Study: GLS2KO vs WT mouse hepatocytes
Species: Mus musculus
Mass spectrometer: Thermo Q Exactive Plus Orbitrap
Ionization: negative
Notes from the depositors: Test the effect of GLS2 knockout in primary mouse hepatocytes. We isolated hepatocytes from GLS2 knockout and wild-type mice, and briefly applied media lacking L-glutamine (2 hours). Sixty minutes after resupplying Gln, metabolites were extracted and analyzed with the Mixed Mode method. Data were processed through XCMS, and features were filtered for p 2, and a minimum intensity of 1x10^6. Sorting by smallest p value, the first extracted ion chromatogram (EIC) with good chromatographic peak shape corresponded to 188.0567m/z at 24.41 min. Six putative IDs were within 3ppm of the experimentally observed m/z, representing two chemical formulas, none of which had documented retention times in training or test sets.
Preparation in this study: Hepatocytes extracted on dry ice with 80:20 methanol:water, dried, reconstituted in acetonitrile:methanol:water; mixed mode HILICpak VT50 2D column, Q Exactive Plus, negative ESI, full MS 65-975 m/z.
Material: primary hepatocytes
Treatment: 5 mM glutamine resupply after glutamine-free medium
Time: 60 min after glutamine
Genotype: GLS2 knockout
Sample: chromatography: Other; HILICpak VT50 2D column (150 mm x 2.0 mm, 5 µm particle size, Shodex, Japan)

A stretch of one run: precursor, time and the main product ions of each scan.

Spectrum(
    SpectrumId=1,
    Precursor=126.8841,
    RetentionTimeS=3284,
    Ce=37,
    productMz=[126.9053],
    rel_int=[999]
)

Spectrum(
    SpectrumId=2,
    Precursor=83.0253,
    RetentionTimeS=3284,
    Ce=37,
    productMz=[72.4005, 83.0252],
    rel_int=[80, 999]
)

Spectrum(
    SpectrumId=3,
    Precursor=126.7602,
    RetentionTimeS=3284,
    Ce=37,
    productMz=[126.9053, 127.0495],
    rel_int=[999, 7]
)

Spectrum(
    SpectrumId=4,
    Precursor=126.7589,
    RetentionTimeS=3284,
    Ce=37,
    productMz=[126.9053, 127.0500],
    rel_int=[999, 9]
)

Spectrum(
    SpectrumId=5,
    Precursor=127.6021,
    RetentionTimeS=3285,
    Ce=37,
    productMz=[59.2072, 63.1260, 63.1768, 72.3928, 91.2940, 97.9086],
    rel_int=[945, 839, 878, 968, 877, 999]
)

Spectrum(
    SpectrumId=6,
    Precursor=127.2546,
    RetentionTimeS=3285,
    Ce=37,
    productMz=[126.9053, 127.0515],
    rel_int=[999, 5]
)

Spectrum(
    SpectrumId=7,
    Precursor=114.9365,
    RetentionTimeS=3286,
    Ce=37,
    productMz=[72.3948, 87.0060, 89.3020, 114.9365],
    rel_int=[38, 20, 19, 999]
)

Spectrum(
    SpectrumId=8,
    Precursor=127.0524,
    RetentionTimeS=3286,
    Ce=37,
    productMz=[126.9053, 127.0483],
    rel_int=[999, 7]
)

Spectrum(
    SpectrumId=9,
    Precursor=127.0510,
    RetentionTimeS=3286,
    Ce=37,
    productMz=[126.9053, 127.0491],
    rel_int=[999, 11]
)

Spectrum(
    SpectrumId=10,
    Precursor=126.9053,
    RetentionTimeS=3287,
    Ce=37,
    productMz=[126.9052],
    rel_int=[999]
)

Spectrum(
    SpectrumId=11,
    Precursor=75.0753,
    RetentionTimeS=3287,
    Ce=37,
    productMz=[72.9932],
    rel_int=[999]
)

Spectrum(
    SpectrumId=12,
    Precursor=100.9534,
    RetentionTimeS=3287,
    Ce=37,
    productMz=[84.9514],
    rel_int=[999]
)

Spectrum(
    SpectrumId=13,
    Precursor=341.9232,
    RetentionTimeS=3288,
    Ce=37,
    productMz=[51.4032, 72.2712, 84.3790, 98.5214, 126.9053, 288.2605],
    rel_int=[20, 40, 22, 20, 999, 30]
)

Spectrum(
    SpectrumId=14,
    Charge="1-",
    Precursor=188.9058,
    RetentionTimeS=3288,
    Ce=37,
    productMz=[55.3304, 98.3434, 174.8899],
    rel_int=[137, 147, 999]
)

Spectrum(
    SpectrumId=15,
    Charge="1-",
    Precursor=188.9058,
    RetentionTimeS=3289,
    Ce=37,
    productMz=[52.3685, 58.8839, 71.8598, 71.8633, 80.2595, 126.9048],
    rel_int=[414, 457, 464, 999, 409, 494]
)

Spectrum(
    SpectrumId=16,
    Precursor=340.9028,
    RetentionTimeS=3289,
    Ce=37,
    productMz=[57.6744, 58.8893, 63.2640, 82.7683, 88.4930, 97.6360, 126.9054, 130.2821, 281.8339],
    rel_int=[79, 87, 76, 79, 100, 81, 999, 84, 97]
)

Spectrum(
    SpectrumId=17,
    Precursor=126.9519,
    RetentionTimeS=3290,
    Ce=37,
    productMz=[126.9053, 127.0486],
    rel_int=[999, 5]
)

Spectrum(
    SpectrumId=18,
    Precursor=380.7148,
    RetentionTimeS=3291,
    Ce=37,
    productMz=[126.9053, 380.7157],
    rel_int=[999, 146]
)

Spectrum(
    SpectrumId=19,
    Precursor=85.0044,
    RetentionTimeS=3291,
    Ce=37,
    productMz=[53.7603, 72.3985, 74.9567, 85.0049],
    rel_int=[158, 293, 198, 999]
)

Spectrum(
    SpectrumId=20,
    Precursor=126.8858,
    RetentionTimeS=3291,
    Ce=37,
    productMz=[126.9053, 127.0500],
    rel_int=[999, 8]
)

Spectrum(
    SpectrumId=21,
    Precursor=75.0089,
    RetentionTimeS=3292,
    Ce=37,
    productMz=[72.9933, 75.0089],
    rel_int=[64, 999]
)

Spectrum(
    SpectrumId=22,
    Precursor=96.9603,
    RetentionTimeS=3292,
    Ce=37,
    productMz=[71.0375, 77.4343, 79.9576, 96.9603],
    rel_int=[250, 36, 69, 999]
)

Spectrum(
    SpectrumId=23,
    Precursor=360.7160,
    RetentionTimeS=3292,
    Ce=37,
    productMz=[58.1361, 59.8991, 91.7226, 94.2738, 107.5060, 109.6149, 126.9056, 230.5199, 360.7156],
    rel_int=[57, 55, 53, 54, 49, 52, 715, 60, 999]
)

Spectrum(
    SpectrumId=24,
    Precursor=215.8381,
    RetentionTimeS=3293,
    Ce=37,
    productMz=[60.9071, 126.9053, 215.8382],
    rel_int=[20, 525, 999]
)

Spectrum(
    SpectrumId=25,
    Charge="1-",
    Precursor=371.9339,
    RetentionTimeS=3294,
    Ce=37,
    productMz=[71.1016, 126.9052],
    rel_int=[15, 999]
)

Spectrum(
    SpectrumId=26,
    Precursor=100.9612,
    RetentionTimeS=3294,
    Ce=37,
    productMz=[84.9514],
    rel_int=[999]
)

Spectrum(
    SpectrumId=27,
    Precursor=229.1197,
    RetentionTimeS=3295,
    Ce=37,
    productMz=[56.9700, 131.9265, 134.0558, 152.9770, 198.2130, 229.1208],
    rel_int=[479, 459, 438, 556, 490, 999]
)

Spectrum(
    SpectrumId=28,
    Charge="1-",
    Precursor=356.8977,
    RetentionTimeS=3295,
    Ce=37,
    productMz=[126.9054],
    rel_int=[999]
)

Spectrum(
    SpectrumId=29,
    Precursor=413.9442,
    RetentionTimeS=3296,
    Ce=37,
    productMz=[52.4818, 67.9221, 72.1423, 72.1458, 83.4016, 126.9053, 134.3148, 144.6413, 196.4068, 241.1065],
    rel_int=[24, 28, 44, 31, 27, 999, 25, 26, 26, 29]
)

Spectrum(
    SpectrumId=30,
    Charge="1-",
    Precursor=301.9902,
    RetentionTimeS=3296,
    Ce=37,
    productMz=[102.0560, 126.9052, 174.0779],
    rel_int=[33, 999, 16]
)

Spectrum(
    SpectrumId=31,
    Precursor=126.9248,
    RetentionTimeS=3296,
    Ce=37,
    productMz=[126.9053],
    rel_int=[999]
)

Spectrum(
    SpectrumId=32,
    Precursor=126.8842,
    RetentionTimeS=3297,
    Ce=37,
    productMz=[126.9053],
    rel_int=[999]
)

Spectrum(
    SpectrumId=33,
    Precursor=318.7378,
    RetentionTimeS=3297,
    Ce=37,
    productMz=[72.0985, 126.9055, 138.0958, 310.3192, 318.7392],
    rel_int=[88, 316, 48, 53, 999]
)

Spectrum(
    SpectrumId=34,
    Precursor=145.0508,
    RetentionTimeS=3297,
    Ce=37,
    productMz=[53.9269, 76.0779, 91.8090],
    rel_int=[977, 999, 938]
)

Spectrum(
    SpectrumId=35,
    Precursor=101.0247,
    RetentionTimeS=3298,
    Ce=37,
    productMz=[84.9514],
    rel_int=[999]
)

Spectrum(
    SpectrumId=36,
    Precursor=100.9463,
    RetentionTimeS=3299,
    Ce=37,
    productMz=[84.9514, 100.9464],
    rel_int=[39, 999]
)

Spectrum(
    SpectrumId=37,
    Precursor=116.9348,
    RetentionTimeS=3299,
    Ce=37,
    productMz=[71.8588, 73.0297, 116.9351],
    rel_int=[38, 264, 999]
)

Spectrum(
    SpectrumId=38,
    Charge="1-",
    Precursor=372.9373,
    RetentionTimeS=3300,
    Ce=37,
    productMz=[126.9053, 165.0912, 165.8931, 229.0571, 229.7919, 246.2224],
    rel_int=[999, 11, 10, 12, 11, 11]
)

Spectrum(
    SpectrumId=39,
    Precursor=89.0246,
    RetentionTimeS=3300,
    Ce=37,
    productMz=[51.5538, 60.7114, 64.1681, 65.5815, 72.4119, 77.4912, 82.0920, 89.0246],
    rel_int=[208, 212, 181, 220, 333, 177, 209, 999]
)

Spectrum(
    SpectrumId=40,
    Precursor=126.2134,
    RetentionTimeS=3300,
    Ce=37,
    productMz=[61.7456, 126.2142],
    rel_int=[188, 999]
)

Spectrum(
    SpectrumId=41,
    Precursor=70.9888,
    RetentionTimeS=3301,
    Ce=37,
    productMz=[53.1800, 62.3543],
    rel_int=[999, 903]
)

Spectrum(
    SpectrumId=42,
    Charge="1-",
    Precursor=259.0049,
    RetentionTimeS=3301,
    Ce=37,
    productMz=[89.9597, 101.4337, 203.6943],
    rel_int=[999, 791, 849]
)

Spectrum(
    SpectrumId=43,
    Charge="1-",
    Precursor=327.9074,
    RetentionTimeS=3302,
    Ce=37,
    productMz=[126.9054],
    rel_int=[999]
)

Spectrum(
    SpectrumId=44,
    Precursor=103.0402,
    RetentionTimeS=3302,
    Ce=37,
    productMz=[59.0138, 87.9699, 103.0404],
    rel_int=[999, 41, 81]
)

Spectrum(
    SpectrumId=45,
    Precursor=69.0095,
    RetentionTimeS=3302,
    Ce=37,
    productMz=[68.9959, 69.0096],
    rel_int=[914, 999]
)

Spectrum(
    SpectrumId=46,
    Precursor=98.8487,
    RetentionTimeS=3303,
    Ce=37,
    productMz=[82.9543],
    rel_int=[999]
)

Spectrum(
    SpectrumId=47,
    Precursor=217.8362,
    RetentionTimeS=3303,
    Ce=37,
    productMz=[71.4857, 126.9052, 129.4562, 197.6188, 217.8365],
    rel_int=[183, 456, 39, 41, 999]
)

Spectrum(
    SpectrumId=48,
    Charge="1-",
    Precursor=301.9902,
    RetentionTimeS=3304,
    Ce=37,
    productMz=[53.8734, 54.7854, 60.3805, 71.6224, 71.6257, 90.5784, 105.9773, 126.9052, 169.9691, 231.6601],
    rel_int=[34, 33, 43, 59, 72, 36, 46, 999, 40, 43]
)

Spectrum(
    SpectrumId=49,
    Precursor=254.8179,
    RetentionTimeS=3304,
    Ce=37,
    productMz=[68.5203, 72.3271, 77.2306, 95.2081, 120.2792, 126.9053, 136.0560, 173.6297, 254.8186],
    rel_int=[22, 41, 25, 24, 25, 999, 23, 25, 105]
)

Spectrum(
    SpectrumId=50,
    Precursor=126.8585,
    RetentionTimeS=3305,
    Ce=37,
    productMz=[126.9053],
    rel_int=[999]
)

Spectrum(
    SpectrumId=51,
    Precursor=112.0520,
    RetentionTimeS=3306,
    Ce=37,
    productMz=[50.3921, 60.1200, 61.9305, 68.4219, 78.1923, 112.0522],
    rel_int=[142, 138, 123, 131, 130, 999]
)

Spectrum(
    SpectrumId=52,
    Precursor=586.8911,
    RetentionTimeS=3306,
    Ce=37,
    productMz=[52.1563, 61.6248, 103.7537, 126.9053, 175.5719, 233.5747, 251.4338, 301.0070],
    rel_int=[66, 67, 80, 999, 80, 99, 78, 86]
)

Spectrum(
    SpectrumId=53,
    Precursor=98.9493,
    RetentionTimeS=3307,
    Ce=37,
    productMz=[82.9543, 98.9493],
    rel_int=[45, 999]
)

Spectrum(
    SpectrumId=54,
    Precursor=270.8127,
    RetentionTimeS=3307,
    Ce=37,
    productMz=[126.9053, 270.8132],
    rel_int=[999, 15]
)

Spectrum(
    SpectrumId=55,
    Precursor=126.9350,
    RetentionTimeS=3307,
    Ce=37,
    productMz=[126.9053, 127.0495],
    rel_int=[999, 7]
)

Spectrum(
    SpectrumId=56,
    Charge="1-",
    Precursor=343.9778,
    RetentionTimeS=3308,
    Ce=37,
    productMz=[50.2202, 82.7700, 86.9714, 92.5926, 97.1518, 98.9493, 104.3368, 197.4502, 220.4187, 252.2133],
    rel_int=[25, 31, 26, 24, 27, 999, 27, 27, 27, 31]
)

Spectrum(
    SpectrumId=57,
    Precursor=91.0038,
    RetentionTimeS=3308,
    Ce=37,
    productMz=[52.9435, 54.2656, 72.3807],
    rel_int=[855, 662, 999]
)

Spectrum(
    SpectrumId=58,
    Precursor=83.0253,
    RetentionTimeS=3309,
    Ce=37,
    productMz=[61.1949, 61.6941, 71.0183, 73.0673, 83.0254],
    rel_int=[30, 32, 31, 31, 999]
)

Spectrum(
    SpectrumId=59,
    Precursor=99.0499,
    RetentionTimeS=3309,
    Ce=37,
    productMz=[82.9543],
    rel_int=[999]
)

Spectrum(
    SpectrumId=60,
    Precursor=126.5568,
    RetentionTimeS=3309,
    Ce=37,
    productMz=[126.9053],
    rel_int=[999]
)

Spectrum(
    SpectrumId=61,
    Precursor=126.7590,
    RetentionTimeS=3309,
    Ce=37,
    productMz=[126.9053],
    rel_int=[999]
)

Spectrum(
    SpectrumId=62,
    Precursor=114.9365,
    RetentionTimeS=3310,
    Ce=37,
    productMz=[67.8560, 70.5605, 72.3826, 84.7003, 99.0704, 101.5981, 114.9366],
    rel_int=[19, 19, 34, 22, 21, 23, 999]
)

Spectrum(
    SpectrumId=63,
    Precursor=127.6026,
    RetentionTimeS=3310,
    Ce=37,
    productMz=[55.8527, 68.8214, 72.6213, 95.6953, 123.7690, 123.7783],
    rel_int=[477, 484, 999, 533, 626, 661]
)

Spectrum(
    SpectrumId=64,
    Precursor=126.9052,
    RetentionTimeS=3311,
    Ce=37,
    productMz=[126.9053],
    rel_int=[999]
)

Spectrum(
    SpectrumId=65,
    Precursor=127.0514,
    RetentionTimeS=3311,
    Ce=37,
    productMz=[126.9053, 127.0494],
    rel_int=[999, 6]
)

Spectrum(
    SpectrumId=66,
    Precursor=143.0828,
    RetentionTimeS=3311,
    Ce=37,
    productMz=[50.1057, 52.7613, 72.9348, 79.4479, 93.5645, 105.4605, 115.3269],
    rel_int=[999, 737, 940, 858, 847, 939, 984]
)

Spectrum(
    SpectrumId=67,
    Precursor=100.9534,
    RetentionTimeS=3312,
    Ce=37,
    productMz=[84.9513],
    rel_int=[999]
)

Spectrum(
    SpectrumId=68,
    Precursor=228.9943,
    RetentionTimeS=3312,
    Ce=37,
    productMz=[69.3000],
    rel_int=[999]
)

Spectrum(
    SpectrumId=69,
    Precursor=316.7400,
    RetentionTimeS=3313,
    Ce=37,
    productMz=[50.9749, 126.9054, 156.2060, 316.7401],
    rel_int=[23, 279, 23, 999]
)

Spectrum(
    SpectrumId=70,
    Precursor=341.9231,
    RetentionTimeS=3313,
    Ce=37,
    productMz=[57.0354, 61.8835, 72.3992, 72.6039, 126.9054, 149.3205, 183.4497, 296.8760],
    rel_int=[15, 16, 37, 17, 999, 17, 19, 21]
)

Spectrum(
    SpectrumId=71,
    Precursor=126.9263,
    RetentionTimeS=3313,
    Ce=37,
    productMz=[126.9054, 127.0489],
    rel_int=[999, 6]
)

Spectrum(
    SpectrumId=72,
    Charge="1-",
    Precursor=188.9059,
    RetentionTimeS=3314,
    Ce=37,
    productMz=[56.7222, 66.1886, 67.3955, 71.8604, 71.8638, 126.9049, 147.1638, 187.0099],
    rel_int=[577, 576, 593, 925, 889, 999, 579, 649]
)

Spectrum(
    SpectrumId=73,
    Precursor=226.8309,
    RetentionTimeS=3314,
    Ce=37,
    productMz=[50.3825, 98.6067, 99.9259, 107.2601, 137.6354, 159.5496, 182.5662, 226.8309],
    rel_int=[23, 22, 795, 24, 23, 29, 25, 999]
)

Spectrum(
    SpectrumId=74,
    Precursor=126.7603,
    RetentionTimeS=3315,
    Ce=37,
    productMz=[126.9053, 127.0493],
    rel_int=[999, 8]
)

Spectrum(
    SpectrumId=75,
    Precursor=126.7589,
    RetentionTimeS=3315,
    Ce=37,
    productMz=[126.9054, 127.0500],
    rel_int=[999, 10]
)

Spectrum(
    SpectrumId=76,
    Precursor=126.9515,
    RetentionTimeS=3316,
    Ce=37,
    productMz=[126.9053],
    rel_int=[999]
)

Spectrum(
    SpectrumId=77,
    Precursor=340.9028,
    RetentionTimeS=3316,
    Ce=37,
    productMz=[51.7505, 53.1145, 61.7387, 83.5528, 99.9151, 106.7176, 126.9054, 154.2707, 156.5739, 253.2277],
    rel_int=[90, 83, 78, 91, 82, 74, 999, 78, 90, 82]
)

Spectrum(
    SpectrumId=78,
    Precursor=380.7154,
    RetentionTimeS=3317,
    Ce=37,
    productMz=[126.9054, 380.7159],
    rel_int=[999, 117]
)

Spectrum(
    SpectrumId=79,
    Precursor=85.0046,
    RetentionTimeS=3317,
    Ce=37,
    productMz=[53.4684, 55.6835, 64.8666, 85.0048],
    rel_int=[110, 109, 106, 999]
)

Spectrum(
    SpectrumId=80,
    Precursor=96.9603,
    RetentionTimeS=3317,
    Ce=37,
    productMz=[71.0397, 79.9574, 90.0527, 96.9603],
    rel_int=[131, 51, 24, 999]
)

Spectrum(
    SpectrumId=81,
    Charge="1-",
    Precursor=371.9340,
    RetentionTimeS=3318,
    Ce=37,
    productMz=[126.9052],
    rel_int=[999]
)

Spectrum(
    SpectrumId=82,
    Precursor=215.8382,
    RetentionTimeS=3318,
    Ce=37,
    productMz=[60.7968, 60.8001, 89.3545, 126.9053, 154.1431, 164.4374, 215.8383],
    rel_int=[12, 18, 14, 489, 14, 13, 999]
)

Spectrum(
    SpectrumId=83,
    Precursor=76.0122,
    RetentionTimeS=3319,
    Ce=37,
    productMz=[51.7192, 57.2448, 60.8260, 71.1008, 73.9968, 76.0123],
    rel_int=[64, 55, 64, 371, 67, 999]
)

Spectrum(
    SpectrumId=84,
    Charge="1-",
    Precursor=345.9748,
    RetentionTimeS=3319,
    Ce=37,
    productMz=[72.6001, 74.1255, 81.1179, 100.9465, 129.4814, 136.2791, 159.5230, 170.3476, 287.1432],
    rel_int=[118, 92, 114, 999, 101, 109, 131, 110, 120]
)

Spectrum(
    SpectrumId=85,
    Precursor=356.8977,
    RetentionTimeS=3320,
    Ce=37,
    productMz=[126.9053, 254.8180],
    rel_int=[999, 11]
)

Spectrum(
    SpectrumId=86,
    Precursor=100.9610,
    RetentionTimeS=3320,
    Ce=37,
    productMz=[84.9514],
    rel_int=[999]
)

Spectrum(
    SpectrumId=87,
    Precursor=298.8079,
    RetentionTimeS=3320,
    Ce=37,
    productMz=[52.4291, 56.1971, 74.7152, 126.9054, 137.8528, 138.2512, 141.8195, 248.5021, 295.5010],
    rel_int=[201, 174, 201, 999, 205, 227, 208, 185, 242]
)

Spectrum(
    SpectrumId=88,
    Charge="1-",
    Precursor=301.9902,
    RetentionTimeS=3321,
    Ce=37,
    productMz=[102.0561, 126.9053],
    rel_int=[38, 999]
)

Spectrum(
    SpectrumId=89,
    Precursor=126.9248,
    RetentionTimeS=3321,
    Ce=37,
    productMz=[126.9052],
    rel_int=[999]
)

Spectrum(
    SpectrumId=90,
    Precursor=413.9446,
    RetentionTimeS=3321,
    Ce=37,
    productMz=[58.1017, 76.6125, 98.9494, 126.9054, 136.3443, 163.7020, 245.5525, 250.1245],
    rel_int=[35, 33, 43, 999, 33, 36, 36, 44]
)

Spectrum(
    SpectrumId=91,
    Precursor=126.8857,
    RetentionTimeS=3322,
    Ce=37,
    productMz=[126.9053],
    rel_int=[999]
)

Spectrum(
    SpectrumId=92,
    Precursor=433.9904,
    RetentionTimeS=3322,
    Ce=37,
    productMz=[123.1083, 126.9051, 322.2446, 376.2730, 419.4908],
    rel_int=[36, 999, 39, 42, 43]
)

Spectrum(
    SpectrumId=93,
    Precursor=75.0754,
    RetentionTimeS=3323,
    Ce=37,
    productMz=[72.9933],
    rel_int=[999]
)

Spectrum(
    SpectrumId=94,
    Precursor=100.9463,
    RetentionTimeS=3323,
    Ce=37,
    productMz=[84.9514, 100.9463],
    rel_int=[41, 999]
)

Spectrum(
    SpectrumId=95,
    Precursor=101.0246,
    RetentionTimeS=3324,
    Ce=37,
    productMz=[84.9514],
    rel_int=[999]
)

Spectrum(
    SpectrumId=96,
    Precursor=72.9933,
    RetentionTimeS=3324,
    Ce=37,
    productMz=[72.6039, 72.9931],
    rel_int=[448, 999]
)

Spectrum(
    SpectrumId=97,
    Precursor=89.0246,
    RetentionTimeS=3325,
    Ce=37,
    productMz=[70.8462, 84.7270, 86.3217, 87.1207, 89.0247],
    rel_int=[999, 181, 175, 190, 827]
)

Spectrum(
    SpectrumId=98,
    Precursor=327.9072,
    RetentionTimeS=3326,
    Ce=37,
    productMz=[72.4008, 126.9053],
    rel_int=[11, 999]
)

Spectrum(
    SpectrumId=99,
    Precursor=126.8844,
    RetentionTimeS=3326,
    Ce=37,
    productMz=[126.9052],
    rel_int=[999]
)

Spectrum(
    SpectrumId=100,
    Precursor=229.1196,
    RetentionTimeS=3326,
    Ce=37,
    productMz=[82.8969, 85.0295, 118.9273, 150.1097, 229.1209],
    rel_int=[459, 611, 516, 531, 999]
)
